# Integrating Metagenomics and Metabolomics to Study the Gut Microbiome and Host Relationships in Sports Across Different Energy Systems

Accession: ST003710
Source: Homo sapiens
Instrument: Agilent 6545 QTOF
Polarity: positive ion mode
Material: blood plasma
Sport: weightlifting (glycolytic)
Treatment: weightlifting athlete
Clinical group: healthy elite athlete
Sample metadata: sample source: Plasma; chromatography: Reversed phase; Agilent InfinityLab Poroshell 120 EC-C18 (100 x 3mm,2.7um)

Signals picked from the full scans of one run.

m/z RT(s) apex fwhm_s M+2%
497.348 700 1.5e6 7 4
496.458 700 4.0e5 5 -
184.074 700 1.7e5 5 -
104.107 700 9.7e4 7 -
498.391 700 4.7e4 5 -
478.330 700 4.5e4 5 6
1018.130 700 2.9e4 5 -
125.000 700 1.8e4 5 -
522.798 700 1.3e4 6 -
524.301 700 1.3e4 5 -
1029.630 700 1.2e4 6 24
770.463 700 1.1e4 5 -
546.357 701 2.5e5 5 6
1041.690 701 1.2e5 4 20
523.299 701 1.7e4 5 -
258.110 701 1.3e4 5 -
1013.656 702 6.5e4 6 -
1044.586 702 1.9e4 8 23
1002.657 702 1.9e4 6 -
756.488 702 9.7e3 6 -
518.323 703 1.3e5 9 5
1015.635 703 3.4e4 8 17
534.297 703 3.3e4 9 11
480.310 704 1.0e4 5 -
400.343 705 1.5e5 5 -
522.357 708 6.7e5 5 5
544.339 708 5.2e4 5 -
560.312 708 1.2e4 4 -
332.332 709 9.2e4 5 3
570.356 712 4.6e4 4 7
284.332 713 4.7e4 6 3
135.044 713 1.4e4 6 -
372.347 715 1.1e4 5 -
540.367 717 9.9e3 4 -
480.309 718 9.6e4 4 4
339.290 718 1.4e4 5 -
510.356 718 1.4e4 4 8
426.359 720 1.5e5 4 5
438.299 720 2.0e4 5 -
546.355 721 3.2e4 5 7
482.362 722 2.4e5 5 4
1003.710 722 4.1e4 5 18
523.361 723 1.1e6 5 3
1043.706 723 5.2e5 4 17
544.338 723 1.3e5 8 -
1065.686 723 6.2e4 4 42
104.107 723 5.8e4 6 -
184.074 723 4.9e4 6 -
560.312 723 3.6e4 7 14
504.345 723 2.2e4 6 5
1054.688 723 1.6e4 4 -
1070.663 723 1.6e4 4 -
1096.617 723 1.6e4 5 28
621.274 723 1.0e4 8 -
1071.163 723 1.0e4 4 -
550.315 723 9.7e3 4 -
809.989 723 9.7e3 4 -
795.010 723 9.5e3 4 -
1001.694 724 2.5e4 4 -
480.346 725 2.6e5 4 -
502.328 726 1.3e4 5 -
399.251 731 2.1e4 5 -
233.191 733 2.3e4 5 -
572.372 734 4.1e4 5 8
510.357 735 7.6e4 5 6
326.379 742 1.1e5 5 2
101.060 742 1.1e4 5 -
508.377 745 9.1e4 5 -
510.357 746 1.6e5 5 5
532.338 746 1.2e4 4 -
548.372 747 5.4e4 5 7
223.064 747 9.2e3 5 -
506.361 748 1.5e4 6 -
270.316 749 1.4e4 6 -
223.064 753 2.4e4 4 19
225.043 753 1.2e4 4 -
281.052 753 1.0e4 6 24
355.071 753 9.1e3 4 32
243.175 755 1.2e4 5 -
762.559 756 1.6e4 6 13
149.024 757 2.6e5 5 1
129.018 757 3.0e4 5 -
121.029 757 3.0e4 5 -
185.081 757 2.2e4 5 -
718.532 757 2.0e4 6 9
383.205 757 1.4e4 6 -
361.223 757 1.2e4 5 -
590.382 757 1.1e4 4 -
259.155 757 9.3e3 5 -
301.142 757 9.1e3 5 -
782.572 758 5.4e5 5 -
758.571 758 3.5e5 5 -
760.585 758 1.4e5 5 11
786.602 758 1.3e5 5 15
808.586 758 4.2e4 5 -
756.555 758 3.5e4 5 -
810.601 758 3.5e4 5 -
768.591 758 2.8e4 5 -
794.607 758 2.5e4 5 -
744.591 758 2.1e4 5 -
